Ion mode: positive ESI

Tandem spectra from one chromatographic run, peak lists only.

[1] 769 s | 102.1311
[
81.684, 250
100.072, 1000
]

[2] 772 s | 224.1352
[
82.036, 63
84.969, 61
89.037, 77
91.055, 718
91.067, 116
93.071, 313
102.955, 61
103.053, 53
106.065, 108
107.073, 57
117.068, 59
118.067, 55
118.090, 57
118.970, 118
119.051, 185
120.043, 61
121.056, 55
121.066, 224
122.032, 57
132.969, 57
134.025, 57
143.117, 57
148.952, 55
155.976, 85
163.035, 55
165.055, 1000
165.069, 138
166.059, 61
176.145, 126
177.959, 108
178.979, 63
187.974, 57
201.031, 67
203.072, 55
206.010, 61
206.072, 79
]

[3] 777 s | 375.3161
[
154.978, 236
157.103, 250
158.010, 336
165.123, 207
171.120, 372
177.991, 221
181.101, 457
188.955, 250
190.095, 214
194.016, 236
196.119, 214
207.114, 321
222.139, 443
222.990, 307
230.991, 272
231.067, 243
248.936, 257
250.169, 486
251.178, 586
251.884, 293
254.869, 229
263.947, 214
263.974, 243
281.849, 229
281.989, 1000
290.871, 221
291.977, 257
292.877, 229
292.961, 236
303.144, 214
310.928, 214
325.818, 236
329.043, 243
351.868, 229
353.915, 293
373.290, 214
]

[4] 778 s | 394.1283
[
95.090, 339
100.091, 303
110.072, 495
142.078, 908
157.137, 321
183.022, 330
184.067, 303
194.056, 330
195.115, 504
197.892, 330
225.999, 339
226.907, 349
248.988, 422
249.178, 303
253.908, 422
263.184, 504
269.913, 413
276.256, 321
283.983, 303
292.016, 303
292.131, 303
292.820, 303
312.821, 578
320.797, 303
331.019, 303
331.204, 303
332.886, 376
334.916, 330
338.828, 321
347.194, 303
347.894, 569
350.030, 367
368.781, 312
372.903, 330
375.300, 1000
377.310, 376
]

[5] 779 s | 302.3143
[
111.114, 102
113.060, 128
120.979, 57
154.088, 63
158.997, 57
171.005, 57
174.984, 94
207.033, 73
210.897, 59
230.891, 61
235.925, 61
236.973, 59
237.148, 61
237.894, 81
239.949, 65
244.912, 59
251.910, 183
251.925, 104
254.037, 77
254.281, 173
255.289, 126
259.904, 65
261.895, 90
263.182, 75
266.287, 246
276.898, 155
277.911, 86
279.906, 106
281.019, 63
281.941, 90
284.298, 1000
284.327, 124
284.350, 65
285.297, 181
295.321, 61
296.955, 63
]

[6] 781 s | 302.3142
[
91.055, 549
105.033, 146
113.060, 223
116.977, 146
146.025, 133
148.989, 112
167.903, 124
197.918, 112
198.931, 124
212.240, 528
212.896, 124
220.903, 129
226.884, 120
227.895, 202
231.077, 116
231.878, 120
235.886, 112
238.914, 146
240.874, 107
240.930, 120
248.917, 137
252.901, 124
254.293, 245
254.889, 137
255.322, 133
255.907, 124
256.919, 107
263.887, 107
268.290, 112
277.904, 172
282.888, 129
283.875, 146
284.300, 1000
285.307, 266
287.007, 129
300.328, 112
]

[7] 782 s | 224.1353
[
77.038, 87
79.054, 283
83.929, 66
91.056, 854
93.069, 453
102.048, 64
103.051, 139
114.988, 64
115.008, 68
115.054, 80
119.050, 203
119.060, 61
120.051, 68
121.033, 57
121.067, 125
132.962, 325
135.030, 64
142.965, 68
146.045, 59
148.966, 59
159.975, 59
161.971, 106
162.972, 78
165.054, 1000
165.100, 57
165.131, 123
167.033, 64
177.012, 76
177.957, 64
177.967, 68
178.957, 66
179.972, 59
180.202, 71
191.141, 59
199.980, 59
200.975, 66
]

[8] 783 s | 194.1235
[
77.047, 48
79.054, 29
80.057, 36
89.043, 65
103.053, 40
105.070, 163
106.074, 48
107.048, 252
107.057, 95
108.057, 44
109.032, 46
119.050, 29
133.049, 22
133.066, 48
134.072, 68
134.979, 35
135.044, 1000
135.144, 30
135.153, 27
136.055, 100
138.125, 22
142.170, 24
148.078, 46
149.075, 44
151.982, 48
166.984, 87
167.978, 43
168.951, 46
172.999, 32
176.071, 49
178.967, 38
188.955, 35
189.956, 44
190.934, 33
190.991, 46
]

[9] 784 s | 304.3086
[
91.052, 292
113.060, 335
116.005, 47
119.954, 53
135.105, 40
164.000, 44
165.025, 43
172.991, 40
173.971, 47
175.975, 76
176.052, 40
176.146, 41
193.015, 49
197.892, 40
210.062, 49
212.238, 321
214.054, 40
214.238, 40
214.985, 40
222.901, 64
224.875, 44
233.915, 46
237.002, 41
239.914, 46
243.071, 47
246.159, 43
248.871, 49
253.071, 75
262.896, 43
267.200, 47
272.903, 44
279.853, 41
282.950, 53
284.287, 53
284.345, 47
304.306, 1000
]

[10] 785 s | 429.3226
[
118.083, 348
118.968, 393
126.966, 382
171.033, 360
184.090, 393
208.961, 337
242.234, 360
265.079, 416
285.164, 337
302.842, 348
304.967, 584
308.834, 348
310.054, 348
313.275, 1000
313.318, 337
318.070, 348
323.851, 371
329.832, 416
333.084, 337
337.899, 517
338.845, 404
342.832, 337
347.913, 360
363.208, 404
366.782, 360
370.866, 337
372.850, 539
374.228, 573
383.306, 640
383.312, 798
383.319, 787
384.239, 393
403.778, 348
407.847, 483
413.134, 337
427.764, 461
]

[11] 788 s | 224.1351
[
77.038, 47
79.054, 90
80.061, 53
91.055, 372
92.059, 63
93.069, 300
93.084, 122
93.962, 42
94.038, 45
102.947, 55
103.055, 85
116.973, 98
121.066, 362
121.083, 113
131.997, 45
132.955, 48
132.966, 43
134.971, 50
135.048, 42
141.940, 50
147.991, 72
148.959, 89
155.976, 156
161.981, 43
163.035, 45
163.058, 56
163.070, 42
165.055, 1000
165.082, 53
166.972, 47
177.953, 47
183.065, 43
184.984, 40
185.977, 42
198.951, 56
212.021, 40
]

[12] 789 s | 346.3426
[
77.934, 37
109.102, 37
113.064, 43
123.113, 39
129.055, 39
147.898, 42
148.985, 67
178.908, 39
232.118, 38
238.898, 39
249.260, 39
253.020, 38
256.838, 39
262.229, 40
273.880, 38
280.296, 61
280.333, 54
282.271, 38
282.301, 39
292.297, 145
293.215, 42
293.308, 62
293.811, 38
294.908, 39
298.304, 38
302.949, 44
304.208, 47
310.310, 513
310.346, 141
311.317, 119
328.048, 45
328.296, 53
328.319, 1000
329.327, 124
330.355, 40
336.937, 38
]

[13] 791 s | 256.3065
[
89.061, 138
101.069, 168
109.108, 138
117.960, 153
133.974, 449
135.115, 301
135.973, 194
140.986, 163
143.058, 184
145.901, 153
151.965, 189
152.027, 163
156.993, 174
157.975, 148
167.071, 321
177.023, 148
178.081, 153
184.966, 179
188.970, 153
191.184, 148
195.102, 174
212.106, 179
216.956, 163
221.891, 265
223.900, 276
224.947, 199
225.080, 158
226.921, 153
231.039, 158
233.852, 143
235.898, 158
244.909, 153
246.913, 240
247.907, 276
251.911, 1000
252.906, 337
]

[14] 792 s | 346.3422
[
74.938, 36
83.086, 42
84.095, 33
97.101, 32
109.118, 31
113.986, 31
118.978, 33
139.143, 41
208.881, 59
226.886, 37
249.171, 34
259.093, 36
271.928, 31
276.913, 31
279.902, 31
283.883, 53
286.859, 32
290.819, 36
292.301, 84
297.914, 58
298.306, 51
298.319, 46
303.698, 32
310.314, 804
310.337, 209
311.317, 182
312.328, 69
328.322, 1000
328.349, 83
328.365, 74
329.320, 130
329.332, 171
329.381, 54
329.386, 96
329.391, 66
344.299, 31
]

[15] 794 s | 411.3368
[
95.047, 231
165.056, 245
175.998, 231
182.110, 224
184.043, 280
190.957, 287
202.107, 245
210.915, 224
215.140, 245
229.179, 287
230.895, 238
230.930, 273
237.891, 273
248.883, 224
272.903, 245
283.960, 224
305.845, 266
306.822, 224
309.827, 266
314.312, 1000
315.304, 231
324.950, 231
331.845, 294
336.257, 301
341.974, 252
352.270, 273
367.815, 224
368.811, 252
370.252, 406
372.804, 350
373.152, 322
381.985, 273
388.949, 385
393.316, 273
404.459, 273
409.241, 252
]

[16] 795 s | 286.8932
[
97.029, 316
106.943, 291
113.094, 282
116.972, 402
134.963, 265
141.075, 299
148.962, 265
150.949, 265
178.030, 291
179.055, 308
190.127, 273
199.889, 265
212.882, 393
220.022, 265
221.967, 316
222.970, 265
227.154, 256
233.187, 359
233.908, 385
234.902, 444
238.872, 256
243.195, 256
246.908, 607
246.940, 265
248.900, 444
251.905, 376
253.899, 419
253.910, 573
256.891, 1000
262.937, 350
262.973, 282
267.871, 265
268.302, 256
279.901, 539
281.898, 564
283.922, 265
]

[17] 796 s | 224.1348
[
79.054, 94
79.059, 91
91.052, 166
93.069, 380
93.090, 51
95.047, 64
102.958, 48
105.033, 49
114.964, 46
115.973, 116
116.980, 49
119.050, 209
121.065, 249
132.962, 83
133.958, 54
135.971, 48
140.991, 85
149.021, 77
150.980, 54
153.976, 43
155.978, 67
161.967, 78
165.054, 1000
165.082, 123
166.065, 43
167.033, 56
177.953, 75
179.061, 45
179.123, 48
179.974, 46
179.986, 72
181.006, 54
190.076, 49
191.091, 48
200.975, 88
203.000, 46
]

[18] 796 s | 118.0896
[
75.110, 114
76.935, 91
95.944, 75
97.063, 154
105.031, 118
118.086, 1000
]

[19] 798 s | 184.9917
[
83.929, 81
84.960, 424
93.947, 122
102.946, 89
102.961, 107
103.087, 133
114.960, 192
114.972, 92
116.972, 753
117.979, 196
118.969, 214
118.977, 96
119.024, 103
119.057, 96
120.981, 111
131.979, 111
131.995, 85
132.967, 996
133.972, 210
135.967, 103
135.985, 151
139.986, 100
143.999, 111
148.962, 1000
148.978, 192
149.962, 107
149.988, 92
150.953, 266
151.995, 96
154.982, 103
157.022, 81
161.965, 144
162.978, 89
171.975, 81
173.987, 114
179.984, 96
]

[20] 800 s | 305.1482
[
81.033, 58
107.012, 21
107.018, 20
109.029, 92
113.060, 77
137.022, 87
149.021, 29
165.017, 64
193.013, 1000
194.016, 126
211.024, 250
211.055, 29
234.040, 32
235.061, 28
236.878, 24
253.065, 30
305.148, 56
]

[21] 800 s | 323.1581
[
81.034, 92
109.029, 216
110.033, 24
137.024, 211
165.019, 409
166.024, 67
193.013, 1000
193.043, 68
193.059, 31
194.016, 75
211.024, 418
211.058, 35
212.028, 54
234.037, 48
253.075, 41
305.139, 685
305.159, 109
306.143, 168
307.147, 21
]

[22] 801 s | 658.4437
[
118.087, 168
135.117, 20
143.028, 100
143.040, 20
169.066, 80
183.084, 51
184.089, 267
185.086, 27
186.098, 23
193.008, 26
201.093, 268
202.099, 602
203.107, 48
246.091, 1000
247.093, 178
305.141, 72
323.149, 101
373.935, 21
377.325, 47
448.144, 23
591.015, 23
596.415, 24
596.435, 41
597.437, 43
614.440, 121
615.447, 46
638.709, 20
656.284, 20
]

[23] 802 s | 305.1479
[
81.035, 40
107.013, 63
109.028, 167
113.058, 22
137.025, 97
165.018, 142
193.013, 1000
193.051, 44
194.017, 47
211.024, 351
212.029, 30
]

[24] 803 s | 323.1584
[
81.034, 56
109.028, 166
137.023, 115
165.019, 303
166.023, 42
193.014, 1000
194.017, 56
211.024, 281
211.047, 21
212.026, 36
225.037, 46
234.043, 42
253.072, 34
305.140, 593
305.164, 63
306.146, 108
]

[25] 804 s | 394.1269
[
123.113, 621
133.974, 517
134.103, 517
149.013, 534
149.025, 741
155.079, 1000
169.105, 552
184.076, 862
195.119, 672
199.082, 552
199.149, 603
204.048, 569
210.879, 552
227.897, 534
230.914, 552
246.904, 845
248.896, 931
249.174, 914
253.015, 534
253.193, 603
258.012, 965
258.974, 793
269.182, 810
284.988, 982
298.898, 965
307.245, 569
319.968, 586
329.846, 552
330.909, 569
345.895, 879
347.891, 776
359.162, 586
365.853, 655
371.928, 552
372.903, 603
383.933, 534
]

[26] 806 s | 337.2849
[
84.081, 248
111.042, 214
111.076, 222
135.971, 214
137.024, 273
150.953, 299
165.016, 265
165.054, 214
193.920, 273
197.877, 214
212.206, 256
214.879, 231
216.874, 265
220.944, 248
225.884, 239
226.889, 393
230.930, 222
236.881, 256
244.929, 239
272.880, 308
274.922, 291
276.878, 256
277.086, 248
277.234, 239
277.874, 316
279.180, 222
279.920, 291
288.920, 333
289.875, 273
290.875, 1000
305.137, 863
305.141, 658
319.240, 248
323.153, 880
323.204, 239
326.391, 299
]

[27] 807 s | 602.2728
[
104.105, 360
147.089, 125
184.076, 439
204.197, 128
208.937, 287
211.939, 156
216.987, 131
221.906, 118
226.935, 349
235.995, 190
238.081, 159
240.100, 145
262.936, 239
268.004, 1000
269.004, 457
273.007, 159
279.229, 125
281.977, 163
283.998, 720
284.950, 239
286.016, 142
322.014, 748
322.059, 159
323.015, 395
326.014, 166
327.279, 159
337.202, 125
380.022, 118
439.912, 121
448.249, 249
538.021, 118
584.124, 128
584.202, 145
584.244, 858
585.241, 280
586.237, 211
]

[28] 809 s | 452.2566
[
86.100, 145
119.085, 87
151.109, 90
184.077, 1000
185.074, 166
194.022, 90
199.976, 90
203.902, 93
227.186, 120
239.177, 87
256.909, 90
259.011, 93
263.916, 157
273.908, 93
283.027, 84
298.788, 90
314.808, 102
320.833, 96
338.275, 268
341.799, 96
343.822, 87
351.865, 84
364.879, 84
366.771, 105
367.114, 99
371.181, 108
372.214, 87
386.255, 96
388.041, 108
393.731, 90
405.842, 87
409.124, 108
409.864, 93
431.785, 90
432.272, 117
447.010, 105
]

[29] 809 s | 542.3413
[
81.071, 681
81.077, 754
115.974, 421
121.075, 464
146.979, 681
173.061, 435
175.152, 421
183.086, 522
184.077, 638
184.963, 464
199.132, 421
242.956, 522
246.061, 522
258.999, 551
285.242, 1000
309.087, 464
324.993, 435
355.940, 435
364.175, 493
364.847, 450
368.884, 450
393.886, 478
397.769, 435
402.162, 435
409.025, 493
409.189, 536
449.185, 508
466.102, 450
480.942, 464
483.243, 508
490.986, 522
491.117, 493
501.170, 508
520.027, 450
522.382, 435
539.745, 435
]

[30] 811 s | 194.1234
[
88.998, 39
89.041, 65
95.047, 67
105.070, 55
106.073, 194
107.049, 481
107.089, 25
107.911, 23
109.051, 67
110.113, 28
118.955, 58
118.968, 69
128.933, 60
133.065, 85
133.958, 25
133.976, 58
134.069, 106
134.975, 21
135.044, 1000
135.126, 48
136.042, 62
136.080, 25
138.067, 67
139.066, 55
139.894, 21
140.955, 136
149.958, 90
151.053, 69
153.949, 60
166.983, 62
177.100, 48
177.110, 60
]

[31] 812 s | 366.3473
[
79.052, 24
93.078, 25
95.084, 123
95.105, 26
109.101, 79
109.109, 60
140.098, 22
149.123, 30
149.133, 30
159.124, 32
163.054, 26
171.113, 24
179.139, 28
180.122, 30
185.045, 24
192.923, 24
195.879, 24
206.021, 28
211.968, 27
218.872, 23
235.913, 35
246.902, 27
273.870, 30
287.845, 30
302.262, 29
307.050, 35
307.261, 1000
307.293, 124
307.329, 51
308.265, 234
308.288, 63
308.307, 46
309.260, 52
327.118, 34
327.950, 26
348.816, 24
]

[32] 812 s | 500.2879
[
127.078, 86
133.084, 194
147.104, 80
164.025, 91
178.124, 103
195.002, 94
224.137, 89
228.982, 86
229.959, 83
252.137, 89
255.004, 97
318.297, 80
385.888, 86
391.095, 89
405.768, 100
408.331, 83
414.068, 80
420.312, 86
432.902, 94
433.865, 86
434.005, 109
435.751, 91
439.217, 240
439.251, 89
446.904, 83
449.256, 94
451.752, 106
453.787, 94
457.182, 146
457.238, 1000
457.308, 126
458.240, 334
459.242, 149
469.194, 94
470.978, 129
482.260, 140
]

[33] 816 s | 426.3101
[
114.015, 39
143.082, 46
161.960, 38
184.071, 65
185.937, 45
211.061, 39
251.069, 41
293.281, 68
295.824, 39
302.818, 39
306.821, 62
310.315, 255
311.315, 125
313.253, 38
320.099, 39
324.838, 77
328.120, 43
328.293, 69
328.321, 1000
328.379, 65
328.399, 95
329.305, 66
329.319, 117
329.335, 113
330.331, 49
331.187, 41
342.889, 39
349.889, 38
351.828, 41
369.458, 41
373.882, 41
383.861, 39
385.058, 43
393.249, 69
407.345, 68
409.313, 49
]

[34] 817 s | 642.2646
[
104.120, 403
146.989, 792
181.155, 390
184.078, 857
204.895, 572
223.910, 689
226.013, 1000
227.008, 403
235.165, 429
237.945, 481
241.008, 416
248.963, 403
263.092, 468
270.003, 442
283.893, 429
305.983, 987
306.975, 559
333.998, 403
363.156, 455
366.120, 416
388.831, 546
400.895, 403
408.242, 429
426.378, 468
433.128, 403
448.047, 403
449.996, 455
452.826, 520
499.256, 494
501.799, 403
577.348, 403
579.030, 442
586.241, 546
600.701, 624
624.224, 585
625.259, 532
]

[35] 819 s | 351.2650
[
81.070, 279
91.054, 217
103.076, 550
130.050, 225
136.064, 225
148.028, 264
150.957, 209
154.931, 233
157.101, 209
161.133, 295
163.107, 279
171.921, 217
180.148, 209
203.887, 225
225.877, 264
231.184, 217
243.873, 279
246.892, 217
247.027, 217
250.858, 225
252.879, 225
260.976, 217
270.841, 256
282.919, 225
284.926, 217
286.884, 1000
288.888, 302
302.896, 233
302.954, 217
305.207, 287
308.845, 271
308.890, 295
309.873, 225
315.928, 217
327.994, 225
335.374, 240
]

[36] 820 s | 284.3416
[
87.040, 180
97.099, 157
115.964, 244
116.971, 760
133.999, 143
139.089, 166
220.881, 143
220.894, 194
228.895, 396
230.894, 221
233.899, 732
234.895, 147
236.093, 147
236.883, 309
238.881, 783
238.911, 235
246.907, 493
249.748, 166
249.910, 277
251.904, 641
251.920, 345
253.908, 212
254.887, 198
254.910, 221
256.889, 428
258.887, 304
259.890, 203
260.902, 189
261.894, 470
261.901, 502
262.882, 226
269.919, 341
279.907, 1000
279.923, 488
280.908, 216
281.894, 212
]

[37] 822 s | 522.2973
[
95.087, 36
104.107, 67
109.101, 23
184.074, 180
337.274, 1000
337.314, 53
338.277, 217
339.280, 30
350.266, 25
520.341, 164
]

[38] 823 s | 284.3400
[
91.050, 92
100.048, 126
107.084, 132
107.966, 92
136.062, 98
148.962, 92
167.009, 92
169.103, 104
175.008, 104
210.885, 178
210.919, 163
222.944, 95
224.970, 101
228.894, 160
228.911, 98
233.232, 95
233.890, 298
233.903, 377
235.893, 245
238.884, 359
246.907, 340
248.968, 98
251.913, 1000
253.905, 153
253.917, 144
254.890, 129
254.911, 138
256.886, 497
256.915, 227
257.926, 107
259.892, 245
261.892, 227
261.944, 101
263.889, 291
269.923, 160
279.905, 417
]

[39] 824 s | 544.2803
[
95.089, 306
109.104, 288
110.022, 261
120.964, 342
163.148, 270
193.877, 252
195.077, 288
195.235, 279
196.100, 315
207.999, 1000
215.890, 270
216.895, 315
228.163, 288
263.194, 306
267.180, 252
271.923, 252
284.296, 252
317.808, 270
342.954, 252
371.164, 279
377.996, 306
384.794, 261
390.811, 279
393.728, 270
395.062, 252
397.741, 432
398.676, 324
410.729, 288
424.739, 261
429.022, 270
454.752, 441
458.246, 252
459.801, 279
464.903, 324
481.781, 261
499.128, 270
]

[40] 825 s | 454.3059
[
86.095, 30
95.085, 39
98.985, 39
118.010, 21
118.083, 21
149.134, 21
155.011, 52
175.156, 21
182.991, 21
184.074, 30
185.122, 21
204.852, 21
207.055, 21
220.015, 22
220.894, 40
239.153, 37
239.168, 25
239.236, 35
269.176, 43
282.278, 109
282.314, 23
283.283, 37
283.306, 33
300.829, 27
313.220, 28
313.244, 46
313.274, 1000
313.322, 39
313.353, 21
314.280, 204
314.306, 34
393.247, 116
394.263, 34
436.282, 157
437.289, 23
]
